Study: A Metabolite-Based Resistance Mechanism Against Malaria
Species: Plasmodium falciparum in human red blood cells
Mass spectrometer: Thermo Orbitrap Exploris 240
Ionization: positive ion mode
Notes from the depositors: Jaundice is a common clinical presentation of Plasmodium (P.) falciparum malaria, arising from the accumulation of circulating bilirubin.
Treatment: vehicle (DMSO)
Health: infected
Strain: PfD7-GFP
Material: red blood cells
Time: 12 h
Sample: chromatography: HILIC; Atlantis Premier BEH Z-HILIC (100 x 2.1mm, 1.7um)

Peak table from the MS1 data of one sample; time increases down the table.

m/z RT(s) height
839.997 1008 2.2e5
793.838 1008 1.7e5
838.385 1008 1.7e5
847.386 1008 1.5e5
797.631 1008 4.0e5
888.173 1008 3.4e5
801.733 1008 2.9e5
799.839 1008 2.7e5
838.554 1008 2.5e5
760.348 1008 2.3e5
839.831 1008 2.2e5
843.220 1008 1.8e5
802.156 1008 1.7e5
188.128 1008 1.5e5
798.578 1009 4.7e5
799.631 1009 4.5e5
842.166 1009 4.2e5
840.221 1009 4.2e5
850.391 1009 3.7e5
779.335 1009 2.8e5
756.499 1009 2.7e5
723.430 1009 2.7e5
889.467 1009 2.5e5
847.941 1009 2.1e5
845.885 1009 1.7e5
795.262 1009 1.7e5
839.775 1009 1.5e5
896.875 1009 1.3e5
796.421 1010 3.6e5
844.109 1010 3.2e5
889.056 1010 2.7e5
837.941 1010 2.6e5
885.520 1010 2.1e5
801.838 1010 2.0e5
888.350 1010 1.8e5
800.788 1010 1.6e5
802.471 1010 1.4e5
800.995 1010 1.3e5
805.843 1010 1.3e5
838.831 1011 4.4e5
796.368 1011 4.4e5
892.938 1011 3.5e5
894.230 1011 3.3e5
800.207 1011 3.1e5
837.274 1011 2.6e5
799.891 1011 2.4e5
896.760 1011 2.3e5
846.663 1011 2.1e5
813.268 1011 1.5e5
850.335 1012 5.3e5
844.384 1012 3.3e5
805.634 1012 3.2e5
758.650 1012 2.9e5
756.951 1012 2.5e5
805.739 1012 2.2e5
843.330 1012 2.0e5
723.239 1012 1.9e5
760.599 1012 1.7e5
896.700 1012 1.7e5
839.164 1012 1.6e5
836.773 1012 1.3e5
887.939 1013 2.6e5
795.525 1013 2.3e5
896.408 1013 1.8e5
846.219 1013 1.8e5
896.231 1013 1.2e5
796.263 1014 4.6e5
759.651 1014 3.4e5
797.842 1014 3.2e5
796.473 1014 3.1e5
794.577 1014 2.8e5
688.410 1014 2.2e5
893.586 1014 1.8e5
756.551 1014 1.7e5
838.997 1015 3.9e5
796.104 1015 3.9e5
779.790 1015 3.3e5
714.725 1015 2.8e5
803.309 1015 1.8e5
794.103 1015 1.8e5
885.407 1015 1.8e5
793.050 1015 1.7e5
762.398 1015 1.2e5
796.737 1016 4.2e5
757.701 1016 2.8e5
885.577 1016 2.7e5
798.789 1016 2.4e5
714.641 1016 2.3e5
795.051 1016 2.2e5
799.787 1016 2.1e5
846.550 1016 2.0e5
896.524 1016 1.7e5
887.115 1016 1.6e5
795.315 1017 2.3e5
846.829 1017 2.0e5
846.996 1017 1.9e5
839.442 1017 1.8e5
848.384 1017 1.3e5
759.899 1017 1.0e5
838.722 1018 4.5e5
844.329 1018 3.4e5
842.054 1018 2.5e5
793.788 1018 1.5e5
721.144 1019 4.9e5
721.287 1019 4.6e5
889.646 1019 3.9e5
850.447 1019 3.4e5
759.100 1019 3.0e5
800.155 1019 2.7e5
759.751 1019 2.5e5
858.394 1019 2.1e5
758.700 1019 1.9e5
885.632 1019 1.9e5
755.150 1019 1.7e5
837.829 1019 1.6e5
802.365 1019 1.4e5
896.582 1019 1.3e5
798.998 1020 3.1e5
756.450 1020 2.9e5
793.892 1020 2.7e5
756.601 1020 2.5e5
757.751 1020 2.4e5
847.051 1020 2.0e5
88.562 1020 1.7e5
754.449 1020 1.6e5
850.053 1020 1.3e5
144.956 1020 9.6e4
843.274 1021 4.5e5
844.551 1021 3.3e5
839.553 1021 2.9e5
794.946 1021 2.7e5
795.999 1021 2.6e5
894.348 1021 2.5e5
891.410 1021 2.3e5
889.174 1021 2.2e5
886.288 1021 2.0e5
888.528 1021 1.8e5
74.060 1021 1.6e5
888.998 1021 1.6e5
723.478 1021 1.5e5
760.499 1021 1.5e5
839.944 1021 1.5e5
721.478 1021 3.0e5
894.171 1021 3.0e5
805.687 1021 2.4e5
794.050 1021 2.2e5
779.973 1021 1.8e5
803.469 1021 1.7e5
885.465 1021 1.6e5
796.684 1021 1.6e5
88.580 1021 1.4e5
845.716 1021 1.4e5
897.638 1021 9.7e4
889.939 1022 4.7e5
844.606 1022 4.5e5
841.998 1022 2.5e5
798.946 1022 2.4e5
891.351 1022 2.2e5
116.070 1022 1.5e5
757.801 1022 1.4e5
802.154 1023 2.1e5
801.153 1023 2.1e5
795.368 1023 1.9e5
184.073 1023 1.8e5
796.157 1024 3.8e5
721.049 1024 1.9e5
843.108 1024 1.8e5
758.250 1024 1.7e5
837.108 1024 1.7e5
794.262 1024 1.3e5
755.600 1024 1.2e5
838.887 1025 4.6e5
757.651 1025 3.6e5
795.420 1025 3.4e5
846.940 1025 2.7e5
800.418 1025 2.5e5
843.053 1025 2.4e5
839.166 1025 2.3e5
759.998 1025 1.9e5
895.346 1025 1.9e5
798.683 1025 1.9e5
893.644 1025 1.8e5
756.699 1025 1.4e5
795.894 1025 1.3e5
842.387 1026 4.3e5
844.217 1026 3.8e5
893.876 1026 2.6e5
888.938 1026 2.6e5
888.351 1026 2.5e5
758.500 1026 2.3e5
794.156 1026 2.2e5
894.641 1026 2.1e5
887.234 1026 2.1e5
795.945 1026 2.0e5
756.550 1026 1.9e5
758.200 1026 1.9e5
886.584 1026 1.8e5
802.311 1026 1.8e5
858.225 1026 1.7e5
888.879 1026 1.7e5
805.370 1026 1.6e5
892.820 1026 1.5e5
88.585 1026 1.0e5
840.610 1027 4.7e5
850.503 1027 2.9e5
886.348 1027 2.5e5
837.885 1027 2.4e5
759.150 1027 2.4e5
760.199 1027 2.3e5
756.951 1027 2.2e5
755.249 1027 1.9e5
882.355 1027 1.3e5
858.337 1027 1.2e5
845.605 1027 1.2e5
803.417 1027 1.1e5
792.315 1027 1.1e5
721.192 1028 5.0e5
721.430 1028 4.9e5
796.632 1028 3.2e5
840.721 1028 2.9e5
896.702 1028 2.7e5
845.052 1028 2.2e5
887.465 1028 2.1e5
887.584 1028 2.1e5
797.684 1028 2.0e5
795.526 1028 2.0e5
886.407 1028 1.9e5
793.841 1028 1.8e5
758.052 1028 1.8e5
837.719 1028 1.6e5
714.809 1028 1.5e5
844.440 1029 4.5e5
840.166 1029 3.4e5
840.888 1029 3.2e5
882.465 1029 2.2e5
882.576 1029 2.2e5
799.736 1029 2.0e5
758.699 1029 2.0e5
714.725 1029 1.9e5
887.408 1029 1.8e5
93.494 1029 1.7e5
890.233 1029 1.5e5
795.314 1029 1.2e5
93.457 1029 1.0e5
888.173 1030 3.1e5
723.335 1030 2.8e5
723.239 1030 2.6e5
838.330 1030 2.5e5
893.760 1030 2.5e5
844.163 1030 2.4e5
800.578 1030 2.2e5
847.274 1030 2.1e5
886.526 1030 2.1e5
892.469 1030 1.9e5
798.632 1030 1.5e5
896.582 1030 1.4e5
886.176 1030 1.4e5
93.501 1030 1.3e5
888.232 1031 3.5e5
888.056 1031 2.6e5
887.289 1031 2.5e5
723.144 1031 2.3e5
714.558 1031 2.0e5
838.943 1032 4.4e5
796.369 1032 3.5e5
800.102 1032 3.5e5
756.400 1032 2.9e5
891.586 1032 2.8e5
794.630 1032 2.6e5
892.879 1032 2.4e5
846.884 1032 1.8e5
760.048 1032 1.7e5
760.599 1032 1.6e5
802.208 1032 1.6e5
795.156 1032 1.4e5
93.464 1032 1.4e5
889.349 1032 1.3e5
846.219 1032 1.1e5
794.735 1033 4.2e5
758.450 1033 3.8e5
893.994 1033 3.7e5
800.260 1033 3.3e5
805.582 1033 3.1e5
688.547 1033 3.0e5
891.469 1033 2.9e5
758.250 1033 2.8e5
795.473 1033 2.8e5
891.762 1033 2.7e5
840.109 1033 2.6e5
850.559 1033 2.1e5
857.067 1033 2.1e5
779.882 1033 1.9e5
885.797 1033 1.9e5
88.574 1033 1.7e5
793.313 1033 1.7e5
836.332 1033 1.5e5
88.550 1033 1.3e5
796.264 1033 4.6e5
758.399 1033 3.4e5
799.891 1033 3.1e5
793.945 1033 2.9e5
756.349 1033 2.5e5
896.346 1033 2.1e5
723.192 1033 2.0e5
795.211 1033 1.9e5
896.407 1033 1.7e5
839.164 1033 1.6e5
838.442 1033 1.5e5
793.786 1033 1.3e5
896.760 1033 1.1e5
842.498 1034 4.6e5
891.294 1034 3.6e5
838.608 1034 3.3e5
890.117 1034 3.0e5
794.103 1034 2.5e5
799.997 1034 2.4e5
893.935 1034 2.3e5
797.736 1034 2.1e5
896.641 1034 2.1e5
845.219 1034 2.0e5
845.494 1034 1.9e5
688.502 1034 1.7e5
843.110 1034 1.6e5
805.475 1034 1.3e5
88.580 1034 1.3e5
839.999 1034 1.3e5
795.946 1034 1.2e5
797.789 1035 2.2e5
755.100 1035 1.9e5
838.385 1035 1.6e5
890.293 1035 1.6e5
846.163 1035 1.5e5
799.158 1036 5.6e5
721.335 1036 5.4e5
796.157 1036 4.5e5
844.773 1036 3.8e5
839.498 1036 3.4e5
797.631 1036 3.0e5
64.016 1036 2.6e5
847.054 1036 2.5e5
893.877 1036 2.3e5
794.524 1036 2.3e5
796.683 1036 2.0e5
847.108 1036 1.8e5
192.976 1036 1.4e5
721.048 1036 1.3e5
759.100 1036 1.3e5
844.829 1037 5.2e5
892.174 1037 3.1e5
843.331 1037 2.5e5
887.880 1037 2.5e5
800.627 1037 2.1e5
885.520 1037 2.1e5
793.155 1037 2.0e5
88.568 1037 1.8e5
837.386 1037 1.7e5
88.556 1037 1.4e5
802.521 1037 1.1e5
98.981 1037 8.7e4
894.407 1038 3.1e5
894.112 1038 2.8e5
796.526 1038 2.5e5
756.650 1038 2.5e5
798.945 1038 2.5e5
887.349 1038 2.4e5
894.641 1038 2.3e5
887.231 1038 2.2e5
756.600 1038 2.1e5
795.000 1038 2.1e5
893.584 1038 1.8e5
894.582 1038 1.8e5
758.100 1038 1.6e5
887.407 1038 1.5e5
802.315 1038 1.5e5
225.126 1038 1.5e5
151.096 1038 1.3e5
888.999 1038 1.3e5
894.816 1038 1.2e5
761.348 1038 1.0e5
846.385 1038 1.0e5
149.952 1038 1.0e5
889.292 1038 9.9e4
799.052 1039 3.4e5
837.997 1039 3.2e5
892.350 1039 2.9e5
813.056 1039 2.7e5
90.055 1039 2.5e5
838.164 1039 2.1e5
888.527 1039 2.0e5
714.892 1039 1.7e5
889.469 1039 1.6e5
841.833 1040 3.5e5
850.280 1040 2.8e5
839.441 1040 2.7e5
797.894 1040 2.6e5
795.998 1040 2.3e5
893.642 1040 2.2e5
795.631 1040 2.0e5
802.259 1040 1.8e5
794.419 1040 1.6e5
